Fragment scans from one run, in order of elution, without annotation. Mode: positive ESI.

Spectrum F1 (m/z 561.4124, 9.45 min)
561.4102 100.0
559.4236 13.8
559.3837 9.8
541.4299 8.5
532.5116 8.2
445.8977 9.3
358.2711 9.9
324.3140 8.5
280.2715 9.2
280.2542 9.2
272.1831 9.8
255.2274 9.6
226.9439 14.3
177.1107 7.9
175.1294 9.9
119.0935 10.9
113.0097 8.7
111.1178 8.7

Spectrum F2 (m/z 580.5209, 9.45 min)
580.5179 76.6
578.4716 71.8
577.4753 87.9
568.9090 47.6
562.5163 100.0
544.5197 48.4
470.3446 48.4
443.3156 47.6
339.9972 58.1
324.2818 83.9
313.3025 79.8
226.9619 55.7
164.9225 75.0
151.0676 48.4
142.1362 50.8
111.0780 49.2
90.0205 53.2
80.9493 50.8

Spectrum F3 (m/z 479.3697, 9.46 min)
479.3724 100.0
463.7071 24.8
446.2378 30.9
436.8017 34.2
435.4400 40.3
411.8251 30.9
344.8714 32.9
338.8179 28.2
322.7835 23.5
297.0695 30.2
281.9176 40.9
256.2638 25.5
244.1643 28.2
226.9529 26.2
216.9314 29.5
171.1352 40.9
133.0822 45.6
80.9439 37.6

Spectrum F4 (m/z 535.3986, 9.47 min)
535.3938 100.0
532.2364 22.0
495.3951 22.0
446.7250 27.5
423.7835 22.0
423.2476 27.5
368.6706 26.1
331.2892 21.6
281.2937 21.6
266.8667 21.6
262.2525 28.0
234.2187 27.5
223.1342 25.2
208.8881 21.6
184.8818 27.5
173.1148 26.1
151.1140 27.5
112.0944 29.3

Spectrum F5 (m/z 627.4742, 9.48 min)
625.9282 66.7
625.4873 54.7
625.4191 100.0
625.0176 40.9
624.9133 37.7
592.9658 41.5
428.8239 40.9
423.6894 40.3
263.8292 45.3
216.9168 38.4
191.1544 35.8
177.1398 41.5
175.1347 40.3
173.1552 43.4
173.1331 37.7
133.0867 44.7
117.0930 37.7
115.1116 57.2

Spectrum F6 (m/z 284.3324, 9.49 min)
284.3291 100.0
279.9193 21.8
265.1386 12.0
261.8922 13.4
251.9099 11.3
245.8759 17.2
240.8519 12.3
233.9025 13.4
220.8668 12.7
217.8842 18.0
163.0769 11.6

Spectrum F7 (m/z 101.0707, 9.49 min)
101.0705 100.0
89.9998 53.1
76.0793 4.1

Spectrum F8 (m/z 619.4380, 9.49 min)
619.4378 100.0
617.4377 27.8
603.5026 18.1
481.2590 18.1
411.3655 18.7
334.2122 20.1
283.2651 21.4
265.1451 18.1
263.1548 21.1
246.1939 24.7
217.1570 17.4
216.9198 16.7
199.1701 27.8
197.0732 16.7
171.1391 19.1
163.8037 18.7
155.0989 22.4
153.1566 17.1

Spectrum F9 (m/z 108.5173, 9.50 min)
106.0144 100.0
97.0074 73.4

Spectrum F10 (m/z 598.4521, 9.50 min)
598.4579 46.0
595.4485 21.8
581.4960 29.9
522.4627 28.0
413.3719 33.7
412.3649 84.7
411.3613 79.7
394.3606 28.0
345.2002 23.4
333.1881 24.5
309.1725 25.7
269.1188 28.7
265.1710 21.8
206.8990 25.7
184.8851 29.5
171.1362 100.0
117.0952 35.3
97.1034 23.8

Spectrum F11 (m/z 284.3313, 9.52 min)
284.3318 100.0
281.9185 25.1
279.9129 33.9
269.1750 20.8
265.8844 24.6
261.9026 21.3
251.9106 21.9
243.8763 23.5
238.8825 22.4
233.9005 22.9
228.8894 27.3
220.8616 24.0
216.9224 37.2
187.0979 25.7
173.1049 26.2
163.0824 45.9
90.9797 24.6
80.9531 37.2

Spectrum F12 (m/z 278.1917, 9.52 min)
278.1941 100.0
261.8929 23.8
234.1343 25.6
233.1250 30.3
218.1081 17.3
206.0939 27.4
205.1048 26.8
204.0897 24.4
203.0827 28.6
193.9300 33.9
192.0963 28.0
191.0808 28.0
178.0756 45.8
173.0813 23.8
123.1500 34.5
117.0676 60.7
82.9453 27.4

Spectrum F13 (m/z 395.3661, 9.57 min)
395.3606 100.0
393.2122 26.7
393.1062 44.0
333.0357 34.0
323.2732 26.0
319.0692 47.3
245.2590 34.0
226.9511 58.0
158.9665 45.3
156.9090 30.0
145.0999 62.0
143.0835 27.3
133.0963 42.0
109.1028 43.3
95.0883 33.3
93.0772 42.0
90.9794 32.0
87.9783 37.3

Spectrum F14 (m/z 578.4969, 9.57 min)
578.4980 44.0
576.4888 44.0
576.4247 60.3
575.4858 39.7
561.4751 61.0
494.3959 47.5
414.2730 39.0
342.2932 73.0
319.0444 39.0
294.2973 42.6
291.1546 37.6
282.2983 40.4
251.1501 39.0
243.9346 39.7
240.8982 40.4
199.1697 100.0
172.1484 47.5
171.1381 90.1

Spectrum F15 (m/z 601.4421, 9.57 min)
601.4443 60.6
599.4522 32.9
598.4524 62.9
581.5317 47.7
562.5108 28.7
531.8010 27.3
515.1184 31.5
507.5618 31.9
488.7806 28.2
411.3607 53.7
342.2948 32.9
318.1737 30.6
317.1748 100.0
301.1575 29.2
298.2781 37.0
239.9488 31.0
204.1857 30.6
125.0952 28.7

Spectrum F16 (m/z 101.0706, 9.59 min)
101.0701 100.0

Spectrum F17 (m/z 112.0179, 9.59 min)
112.0206 80.3
107.0113 67.1
106.0153 90.8
101.0078 100.0
98.0084 17.1
97.0072 82.9

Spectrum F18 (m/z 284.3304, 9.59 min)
284.3318 100.0
279.9014 23.1
261.8982 19.1
256.8907 12.6
247.8839 14.4
246.9083 27.4
242.1336 13.4
233.9051 12.6
230.8807 15.5
217.9249 13.0
216.9224 22.7
210.8837 13.7
133.0843 11.9
119.0673 19.5
118.0715 22.0
86.0606 20.6
82.9612 26.3
80.9481 19.5

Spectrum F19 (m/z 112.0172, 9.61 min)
109.8640 22.9
103.1377 26.2
100.0136 100.0

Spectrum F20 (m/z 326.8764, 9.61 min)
325.1449 25.9
304.9120 21.6
300.2954 38.1
292.1966 34.5
284.8724 42.5
279.9049 43.9
263.8871 30.2
243.8878 23.0
236.8943 28.1
233.8962 18.7
213.1358 26.6
192.0210 27.3
190.9125 7.9
187.1135 41.7
158.9644 100.0
132.9972 25.2
90.9749 35.3

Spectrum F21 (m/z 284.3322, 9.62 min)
284.3301 100.0
281.9074 12.1
279.8935 19.7
261.8930 21.4
256.8845 10.7
227.0725 14.2
220.8725 18.7
216.9185 12.8
205.8620 24.6
200.1070 18.3
150.1014 17.7
148.9322 14.9
80.9582 19.4
80.9451 15.2

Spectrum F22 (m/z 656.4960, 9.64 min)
656.4908 31.7
654.5286 33.2
590.5151 35.1
570.4326 29.8
540.4225 49.0
405.7323 32.2
313.1985 32.7
272.6995 46.1
272.2031 38.0
243.1786 100.0
234.1824 30.8
231.1907 43.3
226.9501 38.9
183.1432 32.2
178.9225 30.8
173.1523 38.9
115.1112 95.2
97.0985 29.8

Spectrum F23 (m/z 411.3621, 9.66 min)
411.3663 100.0
409.3865 44.5
408.7572 22.5
393.3509 19.4
366.3311 33.9
364.8639 29.1
241.2009 26.0
227.1778 26.4
216.9200 42.3
192.1812 20.3
190.9027 24.2
186.2144 26.0
179.1832 53.3
177.1656 31.7
176.0041 18.9
173.1411 32.2
172.9267 22.9
137.1376 26.9

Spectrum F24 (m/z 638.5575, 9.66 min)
638.5511 100.0
636.4655 31.5
621.5316 35.9
542.6617 31.5
506.4476 32.6
506.3805 32.1
494.4228 39.8
434.7770 32.6
389.9086 35.9
322.7946 29.8
301.1371 33.7
228.2097 32.1
226.9515 32.1
199.1677 60.2
197.2236 62.5
193.1249 34.3
141.0718 36.5
117.0974 42.5

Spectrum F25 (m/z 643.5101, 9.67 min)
643.5141 100.0
641.5021 4.4
640.5605 3.4
640.5169 4.6
640.4562 4.0
574.4814 4.1
469.3584 3.2
409.3483 4.0
371.2413 4.3
361.2390 3.3
348.9188 3.5
326.8792 3.5
308.8240 3.4
306.8949 3.2
265.1486 4.4
163.1430 3.4
131.0878 3.3
111.0803 3.6

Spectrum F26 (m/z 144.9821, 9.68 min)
144.9814 100.0
131.9595 41.8
129.0269 19.9
121.9667 75.7
103.9560 15.5

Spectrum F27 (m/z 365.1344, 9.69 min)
348.2692 49.3
296.8780 72.7
274.1845 66.2
270.8862 58.4
263.9102 55.8
253.8797 100.0
252.8702 58.4
246.0320 49.3
229.1206 50.6
226.9494 84.4
219.8253 40.2
218.8655 81.8
196.9590 61.0
169.1026 71.4
158.9903 37.7
158.9652 81.8
124.9343 63.6
90.9776 81.8

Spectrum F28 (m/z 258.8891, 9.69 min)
257.2197 34.2
257.1145 36.0
235.8861 36.9
223.1715 40.6
208.9257 33.3
208.9027 36.0
190.9925 38.7
190.0184 45.0
170.1901 31.5
92.9814 31.5
90.9784 100.0
84.9633 54.1
82.9415 46.9

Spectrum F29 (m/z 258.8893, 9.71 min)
257.2070 22.0
253.9051 19.9
217.1221 24.2
189.0606 34.4
130.8648 18.8
90.9778 100.0

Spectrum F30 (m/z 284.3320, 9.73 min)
284.3344 100.0
279.9135 29.6
261.8958 20.4
258.8804 22.6
257.1656 12.2
246.8091 13.5
239.1491 18.7
235.8923 20.0
231.9005 19.6
230.0635 14.3
216.9290 30.9
210.8959 21.7
203.1334 22.6
185.1179 22.6
144.0841 23.0
132.1369 33.9
90.9738 23.9
80.9459 18.7

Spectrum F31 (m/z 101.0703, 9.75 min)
101.2509 10.1
101.0712 100.0
100.1099 12.4
100.0861 22.5

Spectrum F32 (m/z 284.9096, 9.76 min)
283.1444 84.3
279.9108 72.8
261.8957 57.2
260.7293 21.4
251.1725 70.0
242.8773 55.7
222.8689 64.3
216.9230 64.3
194.8694 77.2
168.0393 100.0
163.0974 81.4
124.0826 62.9
91.9816 82.9
90.9757 81.4
80.9476 74.3

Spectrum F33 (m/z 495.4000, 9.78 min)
495.4044 100.0
453.0674 16.3
452.7627 15.7
362.8769 15.0
332.2383 15.7
258.0014 16.7
256.2736 15.7
252.8690 19.9
226.9501 16.3
217.1074 22.2
204.1518 15.7
202.1118 15.0
177.1321 18.0
158.9627 52.3
127.1461 17.3
107.9679 15.7
104.0059 16.3
90.9738 19.0

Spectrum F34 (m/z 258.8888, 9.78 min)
257.1399 31.8
254.9038 36.5
251.8376 4.1
218.8508 23.0
185.0908 37.2
125.0321 41.9
96.9370 34.4
90.9769 100.0
82.9469 39.2

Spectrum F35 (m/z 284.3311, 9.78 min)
284.3309 100.0
280.8975 9.1
279.9092 16.1
261.8989 17.3
251.9070 13.8
238.8760 17.0
234.9010 8.5
226.1273 17.6
216.9196 13.8
212.8809 16.1
167.9954 14.7
158.9577 12.3
146.9401 17.3
90.9757 20.5
80.9476 28.1

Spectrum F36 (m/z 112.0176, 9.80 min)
101.0109 73.3
100.9550 100.0

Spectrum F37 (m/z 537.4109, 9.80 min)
537.4120 100.0
535.3206 7.6
534.4564 7.2
521.5047 7.2
504.3113 8.5
392.8385 7.3
369.9011 6.9
303.1585 6.6
284.8830 7.7
284.8259 13.5
282.2785 8.2
280.2581 6.9
265.1712 7.3
264.9252 6.4
189.0495 7.3
184.8879 12.8
175.9962 8.6
119.0827 6.7

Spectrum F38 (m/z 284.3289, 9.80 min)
284.3331 100.0
261.8890 15.2
256.8913 16.4
251.9006 14.9
238.8754 16.7
233.8965 10.8
220.8758 21.2
218.9302 14.9
210.9159 17.1
198.1072 19.0
192.8735 11.5
180.9892 18.2
168.0263 21.9
163.0744 23.4
159.0805 17.8
158.9627 23.4
148.9373 14.9
80.9474 17.5

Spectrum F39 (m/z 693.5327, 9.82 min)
693.5238 100.0
685.5305 37.7
649.0663 38.3
387.2477 37.2
313.2020 48.6
273.1846 36.6
272.1900 38.3
255.2244 43.7
243.1752 42.6
242.8771 53.0
240.7243 39.9
226.9501 36.1
185.1340 42.1
175.1320 74.9
173.1543 95.6
139.0789 36.1
117.0927 56.8
115.1101 69.9

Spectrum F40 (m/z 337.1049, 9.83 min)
337.1049 100.0
335.1761 24.1
319.3394 12.1
319.1547 35.4
306.9535 28.4
276.9002 22.7
275.1267 35.4
275.0146 38.3
226.9950 31.9
226.9501 33.3
216.9258 43.3
213.1071 34.7
200.8645 9.9
190.8976 38.3
153.1271 15.6

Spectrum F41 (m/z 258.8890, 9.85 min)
257.1147 18.2
253.9116 16.2
252.9116 54.5
230.1360 58.6
216.0748 50.5
190.8980 54.5
171.1252 25.2
136.1153 35.4
116.9685 59.6
90.9755 100.0

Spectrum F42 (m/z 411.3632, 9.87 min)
405.3971 64.6
379.7508 63.1
368.2102 75.4
352.8071 61.5
295.8759 63.1
265.1395 97.0
226.9596 78.5
205.0821 100.0
190.9023 92.3
121.0632 97.0
111.1161 90.8
97.0997 78.5

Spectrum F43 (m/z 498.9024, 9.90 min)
484.3262 34.0
467.2981 36.7
414.2218 34.6
408.2795 32.4
364.8604 34.0
363.0817 29.2
362.9315 35.6
307.7345 31.9
294.9367 31.4
283.1713 28.2
226.9529 100.0
184.8909 31.9
175.9515 38.3
158.9710 27.7
147.1162 29.2
134.0589 32.4
125.0656 38.3
102.0647 30.9

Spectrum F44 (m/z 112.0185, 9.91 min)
100.0124 100.0

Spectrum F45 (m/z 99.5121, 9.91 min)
98.0026 66.7
97.0101 100.0
88.0019 75.9
78.9991 87.4

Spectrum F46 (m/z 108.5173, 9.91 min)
108.5155 100.0
96.1400 72.8

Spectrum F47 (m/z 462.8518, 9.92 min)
449.2245 68.2
428.2233 41.6
397.0893 24.8
347.9426 34.5
345.2741 26.5
326.8753 28.3
326.7855 30.1
294.9320 45.1
243.9377 45.1
231.1742 46.9
229.0361 25.7
226.9551 38.1
189.9580 35.4
184.8851 45.1
158.9662 100.0
113.1324 42.5
90.9756 46.9
85.0989 42.5

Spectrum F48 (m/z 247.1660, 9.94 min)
247.1636 50.7
241.1514 13.5
208.1362 17.9
206.1449 14.4
206.1106 9.5
200.8504 11.2
189.1152 20.5
165.1142 18.2
148.0870 17.0
124.0848 100.0
124.0028 20.2

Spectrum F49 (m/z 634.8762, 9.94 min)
632.4379 21.3
631.4692 16.7
587.9957 21.7
498.8618 16.3
434.8930 19.3
430.9120 36.3
430.2128 16.3
420.8997 17.0
400.8300 18.3
395.3682 21.7
362.9266 41.0
294.9390 27.7
246.0007 20.0
244.1552 22.0
226.9492 100.0
213.7490 25.0
158.9640 43.0
121.1001 17.0

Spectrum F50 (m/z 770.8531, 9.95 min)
768.5411 41.0
636.8275 42.5
634.9026 42.5
577.3380 36.6
570.7983 37.3
498.9008 35.8
481.2855 38.8
462.1421 40.3
430.9107 59.7
428.8326 50.7
376.2096 38.8
362.2749 39.6
320.7869 36.6
296.8026 44.0
253.8860 38.1
227.8554 39.6
226.9496 91.8
158.9721 100.0

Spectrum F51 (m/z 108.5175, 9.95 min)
101.0089 22.4
98.9852 16.5
98.8824 6.9
98.0138 100.0
97.0309 18.8
97.0070 21.8
96.0114 12.9

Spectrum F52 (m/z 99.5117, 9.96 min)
98.0062 100.0
97.0309 35.0
97.0085 99.2
92.9488 21.5
91.0079 20.8
88.9975 24.6
88.0216 67.7
88.0034 79.2
79.0192 40.8

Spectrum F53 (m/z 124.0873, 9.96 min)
124.0878 100.0
121.9635 16.5
111.0383 8.6
109.0385 20.5
105.0077 22.4
100.0310 27.8
99.0248 14.6
93.9597 15.7
91.0269 17.6
88.9525 14.1

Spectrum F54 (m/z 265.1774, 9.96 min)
265.1742 33.5
254.9006 31.1
251.0778 38.3
240.9385 38.9
238.9101 50.3
230.8993 27.0
229.8885 37.7
228.8979 34.1
222.9102 26.3
220.9054 28.1
207.1250 29.9
206.1436 100.0
205.1271 36.5
202.8953 33.5
165.1085 63.5
156.8916 26.3
155.9767 35.9
125.0632 40.7

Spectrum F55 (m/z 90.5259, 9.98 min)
88.0233 100.0
87.9522 3.7
79.0175 32.2

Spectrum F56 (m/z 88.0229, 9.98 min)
88.0242 100.0
86.0055 12.1
76.9314 38.8

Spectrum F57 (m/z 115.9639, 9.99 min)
115.9604 84.1
112.9612 82.6
97.9889 71.0
92.9990 92.8
90.9491 100.0
85.9336 44.9

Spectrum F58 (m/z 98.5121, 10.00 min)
97.0095 61.0
96.0088 79.4
95.0109 18.9
92.9469 9.4
91.0250 11.9
90.9510 16.1
88.0227 67.0
88.0047 18.6
87.0037 100.0
86.9409 15.1
86.0036 12.7
79.0162 28.5
78.9938 17.1
77.9974 29.5

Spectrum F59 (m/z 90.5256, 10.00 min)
88.9994 7.6
88.9000 3.6
88.1107 4.0
88.0883 3.9
88.0223 100.0
87.0042 13.4
80.0166 7.8
79.0174 65.7

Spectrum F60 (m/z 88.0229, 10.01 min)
88.0251 100.0
74.9341 39.2

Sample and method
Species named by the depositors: Homo sapiens
Mass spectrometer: maXis
Preparation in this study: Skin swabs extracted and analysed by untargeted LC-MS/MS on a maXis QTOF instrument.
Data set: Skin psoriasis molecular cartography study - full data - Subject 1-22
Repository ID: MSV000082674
